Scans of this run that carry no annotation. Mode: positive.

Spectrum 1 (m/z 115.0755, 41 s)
high, over 50%: [115.076]
mid, 15 to 50%: [114.971	115.095]
low, up to 15%: [115.039	115.123]

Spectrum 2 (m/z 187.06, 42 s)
high, over 50%: [123.081	155.034]
mid, 15 to 50%: [127.039	141.054	151.075]
low, up to 15%: [105.070	109.029	109.065	127.075	141.091	169.050	169.086	187.060]

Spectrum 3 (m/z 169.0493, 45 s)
high, over 50%: [141.054	169.049]
mid, 15 to 50%: [109.029	126.031]
low, up to 15%: [107.086	109.065	111.008	111.044	123.080	125.059	151.075	154.026]

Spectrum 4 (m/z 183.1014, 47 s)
high, over 50%: [123.081	125.060	137.096	165.091	183.101]
mid, 15 to 50%: [109.101	113.964	119.086	127.075	147.080	155.106]
low, up to 15%: [101.060	105.070	109.065	113.060	123.044	131.974	141.091	141.959	155.070	159.969]

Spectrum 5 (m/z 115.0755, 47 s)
high, over 50%: [115.075]
mid, 15 to 50%: [114.971	115.095]
low, up to 15%: [115.054]

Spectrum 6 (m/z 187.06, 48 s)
high, over 50%: [155.034]
mid, 15 to 50%: [123.081	127.039	141.054]
low, up to 15%: [105.070	109.029	112.016	141.091	151.075	169.049	169.086	187.060]

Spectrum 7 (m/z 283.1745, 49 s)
high, over 50%: [133.086]
mid, 15 to 50%: [265.141]
low, up to 15%: [177.112	225.109	239.147	247.133]

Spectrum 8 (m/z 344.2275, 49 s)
high, over 50%: [133.086	147.044]
mid, 15 to 50%: [165.054	177.111]
low, up to 15%: [131.071	181.050	182.053	283.175	327.201]

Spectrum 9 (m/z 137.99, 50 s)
high, over 50%: [114.971	137.987]

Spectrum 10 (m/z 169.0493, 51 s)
high, over 50%: [141.054	169.049]
mid, 15 to 50%: [109.029	126.031]
low, up to 15%: [109.065	111.008	111.044	123.080	151.075	154.026]

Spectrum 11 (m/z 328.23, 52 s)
high, over 50%: [133.086]
mid, 15 to 50%: [177.112	283.174]
low, up to 15%: [104.107	195.124	224.899	239.150	304.140]

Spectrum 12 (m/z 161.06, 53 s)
high, over 50%: [137.987]
mid, 15 to 50%: [114.971	139.051]
low, up to 15%: [105.070	126.044]

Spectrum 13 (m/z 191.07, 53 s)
high, over 50%: [167.977]
mid, 15 to 50%: [116.966	139.982]
low, up to 15%: [131.086	144.961	145.101	149.096	154.969	191.068]

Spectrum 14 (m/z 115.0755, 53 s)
high, over 50%: [115.076]
mid, 15 to 50%: [114.971	115.095]
low, up to 15%: [115.054	115.123]

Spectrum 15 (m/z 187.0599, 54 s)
high, over 50%: [155.034]
mid, 15 to 50%: [123.081	127.039	141.054]
low, up to 15%: [109.029	112.016	141.091	151.075	169.049	169.086	187.060]

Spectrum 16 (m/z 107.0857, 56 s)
high, over 50%: [105.070	107.086]
low, up to 15%: [105.045]

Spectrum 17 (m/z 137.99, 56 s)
high, over 50%: [114.971	137.987]

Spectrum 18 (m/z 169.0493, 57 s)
high, over 50%: [141.054	169.049]
mid, 15 to 50%: [109.029	126.031]
low, up to 15%: [111.008	123.080	154.026]

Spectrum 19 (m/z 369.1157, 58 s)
high, over 50%: [369.116]
mid, 15 to 50%: [351.177]
low, up to 15%: [140.125	207.063	279.961]

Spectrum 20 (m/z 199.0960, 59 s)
high, over 50%: [135.080	163.075	181.086]
mid, 15 to 50%: [107.086	111.081	139.075	140.047	153.091	199.096]
low, up to 15%: [100.076	109.065	109.101	111.044	111.117	113.060	117.070	121.065	121.101	123.044	123.081	125.060	125.096	141.054	145.101	155.070	163.111	181.121	193.947]

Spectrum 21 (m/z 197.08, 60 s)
high, over 50%: [151.039]
mid, 15 to 50%: [125.060	179.070	179.106	197.080]
low, up to 15%: [105.070	107.086	109.065	109.101	111.081	116.966	119.086	123.080	133.101	137.059	137.096	149.059	151.075	151.111	153.091	161.096	182.057]

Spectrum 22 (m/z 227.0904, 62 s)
high, over 50%: [167.070]
mid, 15 to 50%: [107.086	109.065	109.101	121.101	123.081	125.060	125.096	133.101	139.075	149.096	151.112	155.070	163.111	178.062	181.049	181.085	195.065	209.080	209.115	209.154	227.092]
low, up to 15%: [140.047	166.062	167.106	173.132	191.107	209.028]

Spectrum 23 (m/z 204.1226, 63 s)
high, over 50%: [123.080	139.982	151.075	169.086	187.096]
mid, 15 to 50%: [141.091]
low, up to 15%: [125.096	127.075	153.992]

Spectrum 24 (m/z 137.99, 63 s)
high, over 50%: [114.971	137.987]

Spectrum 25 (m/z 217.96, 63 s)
high, over 50%: [194.943]
mid, 15 to 50%: [183.102	217.959]
low, up to 15%: [155.107	165.091	176.933	212.954]

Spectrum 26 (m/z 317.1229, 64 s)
high, over 50%: [194.057	197.080	209.080]
mid, 15 to 50%: [167.070	170.057	178.062	182.056	185.081	235.096	251.092	263.091	317.120]
low, up to 15%: [153.055	181.086	184.073	192.078	195.064	195.101	203.070	204.078	208.072	219.101	220.073	221.080	223.097	227.092	259.115	281.101]

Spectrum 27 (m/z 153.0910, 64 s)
high, over 50%: [107.086	111.044	125.060	153.091]
mid, 15 to 50%: [111.081	125.096	135.080	135.117]
low, up to 15%: [107.049	109.065	109.102	110.036	117.070	121.029]

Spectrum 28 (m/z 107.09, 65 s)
high, over 50%: [105.070]
low, up to 15%: [105.045]

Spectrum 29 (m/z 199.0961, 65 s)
high, over 50%: [181.086]
mid, 15 to 50%: [135.080	139.075	140.047	153.091	163.075]
low, up to 15%: [100.076	107.086	109.101	111.081	111.117	117.070	121.065	121.101	123.044	123.081	125.096	145.065	155.070	163.112	193.946	199.096]

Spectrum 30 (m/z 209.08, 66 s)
high, over 50%: [209.078]
mid, 15 to 50%: [123.081	178.062	194.057]
low, up to 15%: [105.070	107.086	109.065	121.065	121.101	125.060	131.085	133.101	135.080	145.101	149.059	149.096	151.039	151.075	151.112	153.091	163.112	166.063	173.132	177.055	181.086	191.070	191.107	191.143]

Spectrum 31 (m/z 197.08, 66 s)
high, over 50%: [151.039]
mid, 15 to 50%: [125.060	179.070	197.080]
low, up to 15%: [109.065	109.102	119.086	133.101	137.060	137.096	151.075	151.111	161.096	179.106	182.057]

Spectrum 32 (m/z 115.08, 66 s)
high, over 50%: [115.076	115.095]
mid, 15 to 50%: [114.971]
low, up to 15%: [115.040]

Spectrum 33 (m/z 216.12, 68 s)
high, over 50%: [181.086]
mid, 15 to 50%: [199.096]
low, up to 15%: [135.080	139.075	153.091	163.075	192.948	198.149]

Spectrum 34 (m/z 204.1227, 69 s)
high, over 50%: [123.080	139.982	151.075	169.086	187.096]
mid, 15 to 50%: [141.090]
low, up to 15%: [105.070	143.107]

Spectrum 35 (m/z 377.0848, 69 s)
high, over 50%: [377.083]
mid, 15 to 50%: [215.052]
low, up to 15%: [112.958	185.020	199.061	359.077]

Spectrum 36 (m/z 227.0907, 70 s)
high, over 50%: [167.070	178.062	209.081]
mid, 15 to 50%: [109.101	123.081	125.060	139.076	151.112	155.070	163.039	163.112	166.062	167.106	181.049	181.085	195.065	209.115	227.091]
low, up to 15%: [107.086	109.065	121.101	125.096	133.101	140.047	151.075	173.132	191.107	191.144]

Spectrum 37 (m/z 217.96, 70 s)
high, over 50%: [194.943]
mid, 15 to 50%: [183.102	217.959]
low, up to 15%: [165.091	176.933	212.954]

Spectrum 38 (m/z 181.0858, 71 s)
high, over 50%: [163.075	181.086]
mid, 15 to 50%: [121.101	123.081	135.080	139.982]
low, up to 15%: [105.070	107.086	109.065	111.081	111.969	116.966	117.070	121.065	123.044	125.060	135.117	138.986	139.075	145.065	145.101	149.060	153.091	163.039	163.111	171.065]

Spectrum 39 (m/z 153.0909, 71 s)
high, over 50%: [107.086	111.044	125.060	153.091]
mid, 15 to 50%: [111.081	125.096	135.080	135.117]
low, up to 15%: [107.049	109.065	109.101	110.037	111.969	117.070	121.028	141.970]

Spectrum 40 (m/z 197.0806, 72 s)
high, over 50%: [151.039]
mid, 15 to 50%: [125.060	179.070	197.080]
low, up to 15%: [133.101	137.096	151.075	179.105	182.057]

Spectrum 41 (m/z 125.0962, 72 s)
high, over 50%: [107.086	125.096]
low, up to 15%: [105.070	109.065	111.044]

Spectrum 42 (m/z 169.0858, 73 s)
high, over 50%: [123.081]
mid, 15 to 50%: [105.070	107.086	125.060	151.075	169.087]
low, up to 15%: [109.029	109.065	109.101	111.045	111.081	113.060	123.117	133.065	133.101	141.054	141.091	143.070	151.112]

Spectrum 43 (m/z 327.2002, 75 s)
high, over 50%: [133.086]
mid, 15 to 50%: [309.167]
low, up to 15%: [169.191	177.112	185.028	187.111	284.004	309.132]

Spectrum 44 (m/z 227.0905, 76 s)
high, over 50%: [167.070	178.062	209.081]
mid, 15 to 50%: [123.080	139.075	151.112	155.070	166.062	181.049	181.086	195.065	227.090]
low, up to 15%: [107.086	109.065	109.101	121.101	125.060	125.096	133.102	135.081	140.047	149.096	151.075	152.047	163.039	167.107	209.115	209.153]

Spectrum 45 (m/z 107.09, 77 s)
high, over 50%: [105.070]
low, up to 15%: [105.045]

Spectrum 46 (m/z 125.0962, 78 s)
high, over 50%: [107.086	125.096]
low, up to 15%: [105.070	109.065	110.036	111.044	115.004]

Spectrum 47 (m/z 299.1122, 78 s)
high, over 50%: [194.057]
mid, 15 to 50%: [192.078	197.081	209.081	223.096	235.096	236.067	251.091	281.136]
low, up to 15%: [178.062	181.086	182.057	195.101	208.073	219.101	220.072	233.080	253.107	263.093	281.103]

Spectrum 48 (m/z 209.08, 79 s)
high, over 50%: [178.062	194.057	209.079]
mid, 15 to 50%: [123.080	151.112	166.062	179.033	181.086]
low, up to 15%: [107.086	109.065	121.065	121.101	125.096	131.085	133.101	135.080	145.102	149.060	149.096	149.133	151.075	153.091	163.111	173.132	177.055	191.107	191.143	203.938]

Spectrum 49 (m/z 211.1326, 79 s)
high, over 50%: [109.065	135.080	169.122]
mid, 15 to 50%: [107.086	109.101	125.060	133.101	151.111	153.091	175.112	193.084	193.122	200.918	211.132]
low, up to 15%: [105.034	105.070	111.081	113.060	123.081	125.096	147.117	149.060	151.075	165.091	165.127	179.070	182.909	190.934]

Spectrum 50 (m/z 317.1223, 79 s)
high, over 50%: [194.057	197.081	209.080]
mid, 15 to 50%: [167.070	178.062	182.057	185.081	221.080	235.096	251.091	263.091]
low, up to 15%: [115.039	153.055	166.063	170.057	181.085	184.073	192.077	195.065	203.069	204.078	208.073	219.101	220.073	223.096	227.091	236.067	281.101]

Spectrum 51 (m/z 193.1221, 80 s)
high, over 50%: [135.080]
mid, 15 to 50%: [133.101	147.117	169.973	175.111	193.122]
low, up to 15%: [105.070	107.086	109.065	109.101	118.963	119.050	119.085	131.085	133.065	141.979	147.080	151.112	157.101	161.060	165.127]

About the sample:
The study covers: Homo sapiens, Felis catus
Acquired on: qExactive
Preparation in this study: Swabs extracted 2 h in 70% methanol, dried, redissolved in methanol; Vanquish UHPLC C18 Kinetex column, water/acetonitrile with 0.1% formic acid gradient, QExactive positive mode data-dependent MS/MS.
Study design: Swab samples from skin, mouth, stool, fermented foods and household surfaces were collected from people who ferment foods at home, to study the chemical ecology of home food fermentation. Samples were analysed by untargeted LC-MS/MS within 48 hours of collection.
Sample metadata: method: C18 reversed phase, positive mode, QExactive, data-dependent MS/MS; extract: 70% methanol swab extract
Dataset: Fermentation Festival Samples GNPS
